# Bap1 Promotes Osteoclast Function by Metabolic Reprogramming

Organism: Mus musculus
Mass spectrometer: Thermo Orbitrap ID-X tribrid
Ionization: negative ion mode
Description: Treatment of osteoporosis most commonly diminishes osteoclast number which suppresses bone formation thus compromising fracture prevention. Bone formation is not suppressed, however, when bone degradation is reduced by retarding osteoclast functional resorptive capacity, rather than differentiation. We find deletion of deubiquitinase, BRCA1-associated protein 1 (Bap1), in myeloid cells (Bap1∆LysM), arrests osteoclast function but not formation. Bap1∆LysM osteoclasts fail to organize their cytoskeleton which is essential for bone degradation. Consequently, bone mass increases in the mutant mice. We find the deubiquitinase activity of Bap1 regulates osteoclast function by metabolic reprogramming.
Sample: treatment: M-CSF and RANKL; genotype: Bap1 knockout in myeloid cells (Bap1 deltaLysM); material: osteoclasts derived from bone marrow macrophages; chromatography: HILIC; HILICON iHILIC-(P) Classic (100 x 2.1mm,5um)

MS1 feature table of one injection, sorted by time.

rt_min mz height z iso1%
14.26 154.026 1.3e3 - -
14.29 80.965 9.2e3 - -
14.36 135.045 1.2e4 - -
14.36 116.928 1.2e4 - -
14.36 111.020 9.0e3 - -
14.36 118.918 1.1e3 - -
14.39 151.061 3.6e3 - -
14.42 96.970 1.3e4 - -
14.46 112.052 1.9e4 1 6
14.46 126.905 1.1e4 - -
14.46 68.014 6.7e3 - -
14.46 96.977 4.7e3 - -
14.46 133.052 1.5e3 - -
14.52 412.873 1.4e3 - -
14.56 94.993 3.6e4 - -
14.56 196.939 3.5e4 - -
14.56 97.041 1.0e4 - -
14.56 227.165 1.7e3 - -
14.59 74.025 2.3e4 - -
14.59 92.022 6.7e3 - -
14.62 82.041 1.1e4 - -
14.62 148.040 1.1e4 - -
14.62 113.036 9.5e3 - -
14.62 109.041 9.1e3 - -
14.62 68.014 7.7e3 - -
14.62 122.025 4.8e3 - -
14.62 572.824 1.4e3 - -
14.65 78.959 2.7e3 - -
14.65 159.031 1.4e3 - -
14.65 179.057 1.2e3 - -
14.69 112.052 2.0e4 - -
14.72 94.993 3.0e4 - -
14.72 74.025 2.4e4 - -
14.72 121.041 1.7e4 - -
14.72 111.020 8.4e3 - -
14.72 86.025 8.0e3 - -
14.72 82.030 7.3e3 - -
14.72 133.052 1.8e3 - -
14.72 149.061 1.3e3 - -
14.72 167.071 1.2e3 - -
14.75 91.030 1.3e4 - -
14.75 126.905 1.1e4 - -
14.75 114.020 7.1e3 - -
14.78 196.939 3.6e4 - -
14.78 183.103 1.2e3 - -
14.78 137.072 1.2e3 - -
14.78 340.916 1.2e3 - -
14.82 112.986 3.5e4 - -
14.82 135.045 1.3e4 - -
14.85 130.087 1.8e4 - -
14.85 148.040 1.4e4 - -
14.85 116.035 1.4e4 - -
14.85 121.029 1.2e4 - -
14.85 96.977 4.6e3 - -
14.85 96.057 1.2e3 - -
14.88 115.051 1.2e4 - -
14.88 109.041 9.4e3 - -
14.88 438.849 1.2e3 - -
14.91 254.919 1.3e3 - -
14.95 115.040 6.6e3 - -
14.98 328.925 1.1e3 - -
15.01 196.939 3.2e4 - -
15.01 101.024 2.2e4 - -
15.01 155.002 1.4e4 - -
15.01 124.040 9.6e3 - -
15.01 114.936 4.6e3 - -
15.01 93.019 4.3e3 - -
15.01 151.061 3.2e3 - -
15.04 121.030 9.5e3 - -
15.04 111.020 9.1e3 - -
15.04 130.051 7.7e3 - -
15.04 119.035 2.2e3 - -
15.07 126.905 1.1e4 - -
15.07 116.072 1.0e4 - -
15.11 172.063 2.1e3 - -
15.11 133.052 1.7e3 - -
15.11 171.031 1.2e3 - -
15.11 150.031 1.2e3 - -
15.11 181.087 1.1e3 - -
15.14 196.939 3.2e4 - -
15.14 91.040 1.6e4 - -
15.14 91.030 1.2e4 - -
15.14 113.036 9.9e3 - -
15.14 88.004 8.5e3 - -
15.14 147.030 2.3e3 - -
15.14 113.055 1.3e3 - -
15.17 116.928 1.0e4 - -
15.17 145.052 1.4e3 - -
15.17 154.026 1.2e3 - -
15.20 123.902 1.1e4 - -
15.24 112.052 1.9e4 - -
15.24 121.041 1.7e4 - -
15.24 82.041 1.0e4 - -
15.27 91.040 1.7e4 - -
15.27 116.035 1.4e4 - -
15.27 114.936 4.9e3 - -
15.30 124.040 8.9e3 - -
15.30 78.959 2.7e3 - -
15.33 196.939 3.4e4 - -
15.33 93.019 3.9e3 - -
15.33 154.062 1.4e3 - -
15.33 163.061 1.2e3 - -
15.36 82.041 1.2e4 - -
15.40 141.056 1.2e3 - -
15.43 91.030 1.3e4 1 8
15.43 96.977 4.9e3 - -
15.43 162.067 1.2e3 - -
15.46 171.103 5.8e3 - -
15.53 101.024 1.7e4 - -
15.53 97.041 1.1e4 - -
15.53 90.971 6.5e3 - -
15.56 96.977 4.5e3 - -
15.56 133.052 1.7e3 - -
15.56 167.057 1.4e3 - -
15.59 101.024 2.4e4 - -
15.59 116.928 1.0e4 - -
15.62 147.030 1.9e3 - -
15.65 91.030 1.3e4 - -
15.65 96.970 1.1e4 - -
15.65 97.041 1.0e4 - -
15.65 94.998 1.2e3 - -
15.65 69.009 1.2e3 - -
15.69 196.939 3.4e4 - -
15.69 126.905 1.2e4 - -
15.69 88.004 7.8e3 - -
15.69 114.936 4.5e3 - -
15.72 155.002 1.4e4 - -
15.72 133.052 1.8e3 - -
15.78 151.061 3.2e3 - -
15.78 135.050 1.2e3 - -
15.82 174.952 2.0e3 - -
